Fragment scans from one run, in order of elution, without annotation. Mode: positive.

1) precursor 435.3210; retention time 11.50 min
strong (>30%): 435.319
medium (5-30%): 433.364 433.297 433.188 432.428 430.217 408.826 408.271 379.300 379.021 371.902 369.232 368.235 367.234 346.270 335.158 328.062 326.305 320.992 311.233 298.846 283.287 282.276 281.140 273.172 261.955 254.253 243.075 220.003 180.110 177.163 172.113 158.930 143.941 122.984 116.049

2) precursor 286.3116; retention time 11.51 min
strong (>30%): 286.310
medium (5-30%): 284.329 271.202 269.223 269.197 260.957 260.244 246.909 244.158 227.178 220.928 218.177 217.188 217.158 217.108 215.028 204.144 203.145 202.898 191.136 189.163 187.110 185.153 174.103 172.142 171.117 169.056 161.132 152.110 143.083 137.128 121.105 119.083 113.065 107.085 95.085

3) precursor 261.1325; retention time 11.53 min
strong (>30%): 261.129
medium (5-30%): 259.285 259.166 255.028 247.116 243.118 203.145 173.104 151.041 119.085
weak (<5%): 259.243

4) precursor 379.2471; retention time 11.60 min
strong (>30%): 379.243
medium (5-30%): 377.399 377.318 377.272 372.836 369.240 367.098 362.271 359.285 359.255 357.243 353.035 346.703 342.223 341.288 341.211 340.228 339.237 337.210 336.292 334.360 331.245 318.906 312.949 301.207 298.929 269.233 263.125 255.209 195.052 188.119 184.887 178.046 173.115 172.111 118.922

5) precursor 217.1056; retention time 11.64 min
strong (>30%): 217.103
medium (5-30%): 199.148 188.143 181.086 173.073 162.918 146.069 145.017 143.085 134.999 125.986
weak (<5%): 215.256 191.095

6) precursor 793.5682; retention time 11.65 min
strong (>30%): 793.565 791.596
medium (5-30%): 772.565 707.362 705.976 702.706 701.246 663.676 657.854 652.805 643.988 640.140 639.159 563.546 562.771 553.467 544.765 481.566 478.043 477.304 442.832 441.308 439.846 418.980 414.945 390.254 377.732 343.217 337.267 323.228 262.177 227.028 184.076 132.986 114.038 92.063

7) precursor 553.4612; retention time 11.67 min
strong (>30%): 553.457
medium (5-30%): 551.530 550.484 510.381 489.323 478.801 463.295 424.199 390.903 238.203 206.883 175.116
weak (<5%): 551.360 551.105 550.625 550.279 541.014 536.860 519.458 518.311 509.266 489.543 487.106 483.170 481.347 463.145 425.905 384.200 365.285 363.184 340.226 330.916 282.279 270.986 228.846 167.995

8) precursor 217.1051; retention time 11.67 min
strong (>30%): 217.104
medium (5-30%): 215.256 215.066 171.122 142.075 124.019
weak (<5%): 102.071

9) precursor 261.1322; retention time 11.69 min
strong (>30%): 261.130
medium (5-30%): 259.250 259.204 248.030 246.131 238.139 231.082 229.020 207.129 203.137 172.108 148.019
weak (<5%): 259.131 245.118 219.133 204.970 194.980 133.075

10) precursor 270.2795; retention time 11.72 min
strong (>30%): 270.278
medium (5-30%): 268.313 267.183 255.218 253.200 241.155 215.185 214.211 214.171 212.149 201.167 201.113 199.142 187.148 183.115 171.115 167.000 164.916 163.147 160.877 159.165 158.960 158.161 157.098 156.100 145.101 134.997 130.161 121.104 117.067 114.956 105.068

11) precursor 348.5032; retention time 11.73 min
strong (>30%): 327.231 310.223 309.218
medium (5-30%): 335.160 328.235 327.179 318.142 317.188 315.839 312.189 311.237 310.703 309.687 309.334 307.274 307.205 305.238 304.261 300.917 294.219 294.178 292.260 268.854 262.251 258.977 243.211 243.034 238.136 232.175 229.919 187.113 111.025 99.083
weak (<5%): 311.030 308.284

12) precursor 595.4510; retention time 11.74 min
strong (>30%): 309.217
medium (5-30%): 595.447 580.504 327.229 313.269 310.222 308.270 180.168
weak (<5%): 593.580 592.452 579.497 577.540 577.502 553.438 524.823 519.362 512.113 420.366 401.838 367.330 343.037 327.342 312.231 311.234 310.984 310.303 309.294 307.268 306.247 272.061 262.264 244.187 172.134 136.920 121.111 97.100

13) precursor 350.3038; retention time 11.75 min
strong (>30%): 309.218
medium (5-30%): 350.302 328.231 327.226 310.221
weak (<5%): 339.793 335.303 331.306 330.224 329.230 321.334 311.223 311.068 310.265 309.785 309.290 309.078 307.255 293.039 284.991 284.051 275.892 267.088 264.962 246.919 239.865 220.204 217.023 216.923 167.992 155.084

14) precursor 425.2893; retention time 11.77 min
strong (>30%): 425.283 423.271
medium (5-30%): 423.358 422.045 405.336 390.238 385.255 384.246 383.092 380.281 369.347 364.304 355.984 343.147 341.310 334.069 331.227 321.199 313.174 301.107 292.086 285.878 283.107 264.904 241.102 224.898 211.202 205.149 189.168 175.155 167.175 149.045 136.081 135.078 101.976
weak (<5%): 270.973

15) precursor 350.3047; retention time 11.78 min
strong (>30%): 310.220 309.217
medium (5-30%): 350.301 348.302 333.200 329.245 328.231 327.228 317.145 312.235 311.229 309.353 307.275 282.282 271.231 214.133 173.094 163.144 140.960
weak (<5%): 327.345 325.209 323.170 320.165 309.141 307.907

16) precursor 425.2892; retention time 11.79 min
strong (>30%): 425.286
medium (5-30%): 423.357 423.272 423.056 422.384 410.344 407.378 405.200 394.278 393.196 392.273 384.238 382.251 369.335 363.298 355.211 314.998 313.157 311.145 297.217 266.204 255.202 245.217 228.067 203.181 175.113 163.040 159.020 158.987 149.093 148.092 135.112 135.082 129.104 121.063 115.965

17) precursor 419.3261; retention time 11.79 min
strong (>30%): 419.321
medium (5-30%): 417.276 417.182 410.796 405.368 354.116 350.214 349.205 339.962 337.263 330.905 301.204 296.261 294.236 285.233 283.283 281.908 255.244 254.250 239.239 226.950 211.023 204.941 176.977 168.077 160.078 107.049 101.060
weak (<5%): 344.886 312.291 210.962 139.955

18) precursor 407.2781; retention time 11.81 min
strong (>30%): 407.276
medium (5-30%): 405.280 398.343 387.252 381.007 368.258 367.255 367.200 364.175 362.938 350.895 348.283 341.233 328.289 327.285 327.272 315.291 304.258 290.958 283.283 283.179 282.279 279.980 279.055 265.283 256.221 254.065 220.068 189.864 184.072 172.110 167.992 161.137 147.122 134.999 123.115

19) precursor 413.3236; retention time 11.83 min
strong (>30%): 413.321
medium (5-30%): 411.389 411.300 410.389 405.208 396.296 396.213 391.257 389.197 374.274 373.259 373.197 371.231 370.124 369.339 367.132 357.266 340.179 336.011 328.213 301.187 283.039 273.064 235.245 230.252 227.196 220.990 213.162 212.237 186.131 170.150 165.011 158.103 153.041 99.012 97.991

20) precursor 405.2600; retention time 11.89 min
strong (>30%): 338.271 337.272
medium (5-30%): 403.052 386.254 365.243 339.281 334.761 265.251 198.960 177.165 172.113 167.003 149.128 134.988 118.034 105.036 103.004
weak (<5%): 403.281 403.234 402.944 402.904 402.269 401.424 388.279 387.258 386.747 351.306 342.252 338.134 334.928 271.993 255.209 247.238 185.090 184.003 183.114

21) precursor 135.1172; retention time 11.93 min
strong (>30%): 121.087 120.082 93.070
medium (5-30%): 128.018 122.097 118.066 107.081

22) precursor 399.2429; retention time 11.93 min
strong (>30%): 399.240
medium (5-30%): 397.196 381.299 381.240 380.161 378.994 371.247 369.221 366.259 360.006 359.232 359.193 358.045 356.033 353.222 340.224 339.219 337.322 326.129 323.228 322.212 321.207 274.140 241.272 231.251 230.895 230.248 228.966 222.006 207.103 176.028 173.018 172.121 161.031 135.006 116.053

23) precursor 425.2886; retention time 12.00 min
strong (>30%): 425.287
medium (5-30%): 423.363 423.277 422.386 407.294 393.335 393.303 392.758 386.282 385.777 385.257 369.274 351.220 350.303 278.218 259.243 259.006 241.078 235.050 229.189 212.242 205.092 199.156 197.030 187.996 187.083 172.014 152.938 136.111 133.075 107.087
weak (<5%): 341.229 295.162 230.067 206.105 150.096

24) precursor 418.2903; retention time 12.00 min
strong (>30%): 351.305 350.301
medium (5-30%): 393.098 380.344 379.231 375.785 375.257 369.213 367.723 352.307 349.254 338.353 334.157 322.002 313.263 301.107 283.159 246.994 168.000 140.151
weak (<5%): 416.279 397.200 396.217 384.313 366.275 352.093 350.885 207.849 177.057

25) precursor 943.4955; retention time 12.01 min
strong (>30%): 617.184 616.174
medium (5-30%): 943.498 941.600 940.968 736.774 648.187 634.203 633.151 619.385 618.568 618.500 618.178 617.380 614.259 614.180 613.470 613.288 609.779 602.982 600.019 557.153 520.938 496.720 486.259 479.860 464.877 441.121 411.264 372.033 351.243 331.966 324.887 313.097 288.915 220.952

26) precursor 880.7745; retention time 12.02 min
strong (>30%): 554.459 553.458 350.302
medium (5-30%): 352.309 351.307
weak (<5%): 880.768 769.879 742.153 624.875 617.326 568.793 566.887 556.478 555.459 554.306 554.228 553.390 551.286 550.554 542.283 432.163 424.314 397.966 355.226 350.396 350.002 348.261 343.210 291.118 262.919 234.191 226.953 223.090 184.076 163.061 125.059

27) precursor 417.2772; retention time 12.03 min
strong (>30%): 417.276 351.304 350.303
medium (5-30%): 415.416 414.406 414.262 399.385 379.227 377.264 376.283 373.386 371.350 361.208 352.303 352.071 337.256 316.147 311.318 302.110 289.128 288.158 284.105 283.106 244.984 242.130 236.153 226.989 205.146 175.126 169.994 149.023
weak (<5%): 317.780 313.837

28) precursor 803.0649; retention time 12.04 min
strong (>30%): 434.992 432.995 172.116
medium (5-30%): 473.100 471.104 435.993 433.998 184.076 173.120 116.052
weak (<5%): 803.070 477.348 475.316 474.114 472.107 436.993 174.115

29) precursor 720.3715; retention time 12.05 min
strong (>30%): 393.055 172.115
medium (5-30%): 395.052 394.057 351.305 350.301 205.092 204.087 184.071 116.053
weak (<5%): 397.063 396.053 189.971 173.117

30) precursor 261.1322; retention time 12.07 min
strong (>30%): 261.131
medium (5-30%): 209.200 203.142 199.067 191.032 189.111 144.986
weak (<5%): 218.886

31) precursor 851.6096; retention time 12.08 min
strong (>30%): 851.604
medium (5-30%): 849.351 848.107 760.471 589.579 554.470 553.450 552.508 537.303 524.054 505.295 494.558 479.346 478.348 476.974 393.053 350.266 339.231 323.274 272.998 226.960 184.077 172.115
weak (<5%): 849.546 665.883 593.519 525.362 480.449 473.100 436.988 402.912 357.033 333.106 328.318 326.161 310.307

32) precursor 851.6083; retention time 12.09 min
strong (>30%): 851.605
medium (5-30%): 683.432 636.977 554.493 553.458 523.601 522.589 238.179
weak (<5%): 830.551 810.899 791.599 648.156 535.961 527.412 527.330 524.222 495.558 481.094 477.335 476.318 471.297 464.924 442.899 435.002 394.314 381.202 350.300 319.233 283.149 269.288 184.076 172.117 151.068 146.982 123.042 116.057

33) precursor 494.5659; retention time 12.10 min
strong (>30%): 494.564
medium (5-30%): 492.461 492.401 492.313 492.266 491.442 487.862 481.282 477.339 455.298 451.311 439.267 432.275 418.972 389.201 369.347 350.255 341.932 324.177 320.009 308.292 302.895 294.278 288.922 283.176 278.896 271.327 242.281 211.107 184.076 167.995 146.934 131.108 117.065

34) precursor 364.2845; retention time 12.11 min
strong (>30%): 364.281
medium (5-30%): 362.301 362.241 362.120 350.169 347.241 347.018 341.119 339.225 336.233 325.212 324.137 323.235 323.205 323.139 322.270 322.216 305.248 303.228 300.062 298.960 261.263 247.019 246.944 234.069 227.187 226.953 184.893 180.995 173.117 172.116 170.992 158.965
weak (<5%): 351.802 321.206 258.193

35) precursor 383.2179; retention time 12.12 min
strong (>30%): 383.217 172.115
medium (5-30%): 173.118 116.052
weak (<5%): 343.229 327.230 217.001 174.113 162.939 117.053

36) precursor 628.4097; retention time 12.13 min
strong (>30%): 628.408
medium (5-30%): 625.900 614.057 585.493 471.091 383.231 343.277 337.278 323.300 321.199 277.107 199.052 172.121 135.082 117.095
weak (<5%): 626.433 625.552 612.509 589.497 372.286 343.200 342.256 341.196 339.269 336.920 334.965 328.316 294.131 287.256 278.171 272.239 271.238 270.161 220.940 220.101 150.133

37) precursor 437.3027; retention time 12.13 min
strong (>30%): 435.381 435.315 434.363 433.326 392.006 357.307 346.929 324.198 311.304 311.023 285.229 284.262 283.267 253.194 231.163 189.166 186.898 183.197 173.115 157.171 149.137 128.106 116.058
medium (5-30%): 435.446 414.135 348.235 324.288 272.062 243.177 128.142

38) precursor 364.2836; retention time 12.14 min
strong (>30%): 364.280 174.109 173.118 172.115 156.137
medium (5-30%): 362.302 362.260 362.224 330.207 323.275 323.235 323.196 315.157 309.218 305.906 282.905 280.090 243.106 234.085 232.088 226.949 220.216 202.108 184.896 184.076 174.992 172.181 158.967 157.139 118.045 117.052 116.055 113.096 90.974

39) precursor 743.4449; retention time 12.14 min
strong (>30%): 383.216 172.115
medium (5-30%): 385.211 384.218 184.073 116.053
weak (<5%): 173.117 156.140

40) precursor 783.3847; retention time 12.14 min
strong (>30%): 783.378 425.152 424.158 423.153 184.073 172.115
medium (5-30%): 629.239 494.566 493.324 473.098 472.094 471.100 453.321 442.144 441.129 439.132 426.156 424.441 419.323 417.275 387.284 383.252 383.218 354.102 352.107 319.123 264.263 190.924 174.124 173.119 166.060 157.145 156.137 146.985 117.057 116.054

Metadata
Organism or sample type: Actinomyces odontolyticus
Instrument: maXis
Material: biofilm extract
Dataset: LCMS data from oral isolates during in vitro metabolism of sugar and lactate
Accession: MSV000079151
